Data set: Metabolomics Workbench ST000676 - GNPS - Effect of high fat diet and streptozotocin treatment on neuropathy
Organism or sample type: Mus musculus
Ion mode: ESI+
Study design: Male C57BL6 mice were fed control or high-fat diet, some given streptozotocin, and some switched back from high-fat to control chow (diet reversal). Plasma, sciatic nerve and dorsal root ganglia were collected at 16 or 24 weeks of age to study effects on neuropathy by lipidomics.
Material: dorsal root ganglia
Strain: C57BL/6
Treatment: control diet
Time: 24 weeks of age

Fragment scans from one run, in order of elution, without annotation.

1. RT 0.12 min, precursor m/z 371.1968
59.0628;68
88.1118;3
111.0435;4
129.0559;10
241.1797;5
259.1975;5
268.2658;6
268.9763;9
268.9874;3
293.0151;2
308.9510;4
310.9785;7
311.0397;5
312.1708;2
329.8957;5
353.2606;3
353.2852;3
354.1599;4
354.2011;3
354.3375;4
354.3711;10
371.2021;100

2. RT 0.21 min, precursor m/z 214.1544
84.0785;5
85.0382;18
112.9655;5
113.0310;36
113.9469;8
127.0310;3
127.0825;33
131.0799;5
154.9729;6
155.0759;38
155.1110;3
172.0546;2
172.1018;9
172.1403;6
172.9812;22
173.1185;3
197.0710;4
197.1224;100
198.0912;3

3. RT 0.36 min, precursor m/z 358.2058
87.0425;3
89.0582;7
103.0360;8
103.0744;2
131.0648;2
133.0822;11
147.0607;2
147.0957;3
175.0920;3
177.1069;4
198.8551;2
207.1148;2
229.0349;3
235.1110;3
256.9570;3
295.1644;6
323.1187;2
323.1643;11
341.0841;100
341.1713;91
341.3565;2
358.2013;99

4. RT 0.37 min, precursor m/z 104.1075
58.0662;30
59.0735;3
60.0817;44
104.1048;100

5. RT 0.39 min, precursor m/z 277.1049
112.8955;60
136.9388;4
277.1040;100

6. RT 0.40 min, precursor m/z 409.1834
112.8956;9
114.8926;12
136.9401;4
138.9367;1
210.8702;2
212.8691;6
234.9150;2
236.9142;1
252.8575;1
268.8311;2
276.8999;1
292.8796;1
308.8482;3
310.8464;24
311.0627;1
327.0414;3
409.1825;100

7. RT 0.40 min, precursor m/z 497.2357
136.9398;78
218.9431;56
234.9170;41
300.9466;27
316.9206;82
332.8954;19
398.9236;31
414.8988;7
497.2349;100

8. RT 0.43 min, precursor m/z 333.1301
136.9401;100
234.9171;63
333.1329;51

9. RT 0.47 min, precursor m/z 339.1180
112.8929;8
114.8931;4
136.9424;2
139.0161;1
140.1395;1
150.0351;2
209.0528;1
209.0663;2
219.0125;2
240.9973;1
241.0779;2
251.0721;2
256.0753;2
256.9633;3
265.0793;1
278.9544;15
279.0348;1
279.0689;2
304.1552;1
321.2455;3
322.2004;2
339.1139;100

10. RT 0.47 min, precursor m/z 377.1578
112.8955;6
114.8937;7
136.9408;12
136.9766;4
160.9029;1
180.9669;1
212.8565;2
234.9542;1
256.9620;2
276.9001;1
278.8632;2
278.8972;5
278.9515;9
279.0590;1
279.0965;2
279.2065;1
294.8746;7
294.9283;27
295.1746;1
332.9257;2
360.1167;3
377.1551;100

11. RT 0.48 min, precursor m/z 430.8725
136.9406;78
234.9163;100
241.0830;3
251.1193;3
267.1469;2
285.1174;3
328.1499;10
332.8960;94
332.9562;5
333.0805;4
341.1568;3
342.1635;5
343.1711;4
348.9422;2
349.1376;10
371.0988;6
372.1320;2
401.1828;4
402.1924;2
413.1755;4
414.1846;6
430.8701;32

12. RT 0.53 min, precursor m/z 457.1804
71.0615;100
71.0824;9
132.1328;9
136.9393;11
139.0207;11
180.0660;5
218.9378;37
253.0911;6
267.1031;7
277.0920;17
280.9977;7
292.8699;23
292.8857;7
293.1431;7
327.1173;47
359.1457;13
375.1648;6
383.1362;8
397.0838;9
399.2303;14
440.2097;11
440.2275;6

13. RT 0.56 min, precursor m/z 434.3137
59.0628;14
119.0857;3
120.0887;2
121.0934;1
135.0798;1
136.0835;1
283.1439;1
376.2592;3
417.2177;13
434.3132;100

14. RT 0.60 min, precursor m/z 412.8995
88.1135;100
105.0701;10
112.8931;3
279.1252;6
322.1603;3
338.1645;5
344.9904;5
378.1931;12
378.2255;5
396.2117;20
396.2299;31

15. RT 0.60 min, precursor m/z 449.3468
74.0980;13
133.0648;1
297.1351;1
298.1360;1
302.1885;1
318.3045;1
376.2597;11
449.3503;100

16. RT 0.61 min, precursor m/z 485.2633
71.0626;20
88.1127;4
99.0943;1
125.0000;1
185.0135;4
185.1512;2
320.1583;2
398.2404;3
414.1943;2
414.2101;1
414.2302;4
417.2254;1
417.2419;2
425.0430;2
425.1331;18
427.1194;2
427.1456;2
468.3302;3
485.2685;100

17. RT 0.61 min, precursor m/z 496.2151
398.2441;13
414.2166;100
496.2180;12

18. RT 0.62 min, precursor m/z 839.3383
425.1375;28
453.1689;100
463.3662;16
464.3694;19
839.3418;22

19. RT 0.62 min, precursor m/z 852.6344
102.1284;2
437.1952;14
438.1982;12
477.3813;100

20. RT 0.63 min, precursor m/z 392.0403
71.0906;4
114.1320;5
149.0201;23
150.0213;8
150.0343;5
151.0771;4
155.0268;2
168.0351;5
207.1556;7
275.1852;4
279.1753;4
292.2013;6
302.2003;12
308.2082;7
318.2989;7
339.2175;5
350.9820;5
374.1142;6
374.2452;8
375.1975;5
375.2492;35
376.2596;100

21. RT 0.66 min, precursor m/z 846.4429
119.0860;9
135.0797;2
281.1356;5
415.2122;100
432.2390;60
661.6121;7
846.4392;49

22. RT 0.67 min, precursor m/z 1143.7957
376.2589;65
393.2870;100
751.5101;42
768.5394;93
1143.7841;42

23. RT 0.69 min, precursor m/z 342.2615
88.1145;5
191.1042;2
195.1324;2
201.1647;3
223.1346;2
229.1606;4
247.1701;3
257.1544;3
269.2127;4
275.1627;10
279.1940;9
289.2189;2
293.1770;12
301.1425;100
307.2234;4
307.2575;3
325.2000;24
325.2419;3
326.1613;4

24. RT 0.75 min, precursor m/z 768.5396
376.2603;100
393.2868;63
453.1698;3
454.1663;4
751.5143;12
768.5391;32

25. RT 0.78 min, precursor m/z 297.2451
105.0329;3
109.1014;4
121.0236;5
122.0318;4
133.0974;4
135.1147;4
147.0807;3
147.1153;5
149.0238;100
149.1318;3
150.0267;99
151.1481;4
175.0787;7
183.1332;4
200.1643;5
205.0851;12
206.0892;26
237.1625;5
279.1455;7
279.2343;26
280.1649;44
297.2458;27

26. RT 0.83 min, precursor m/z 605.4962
230.2473;94
605.5012;100

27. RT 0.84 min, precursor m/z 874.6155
460.4120;100
689.6442;49

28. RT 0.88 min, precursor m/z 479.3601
88.1130;12
201.2032;1
230.2500;1
300.2741;1
308.2055;1
381.1111;3
392.2570;3
399.2859;1
419.1668;1
419.2016;1
420.2151;1
438.1798;1
462.1985;1
462.3271;1
477.8359;1
479.3622;100

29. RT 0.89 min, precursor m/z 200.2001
54.9892;8
60.0470;4
98.0966;3
98.9753;100
140.0010;22
158.9938;13
159.0321;11
200.1993;57

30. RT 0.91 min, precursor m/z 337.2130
59.0622;100
187.0760;3
215.1031;9
216.8542;2
277.1695;3
279.0959;11
302.2224;5
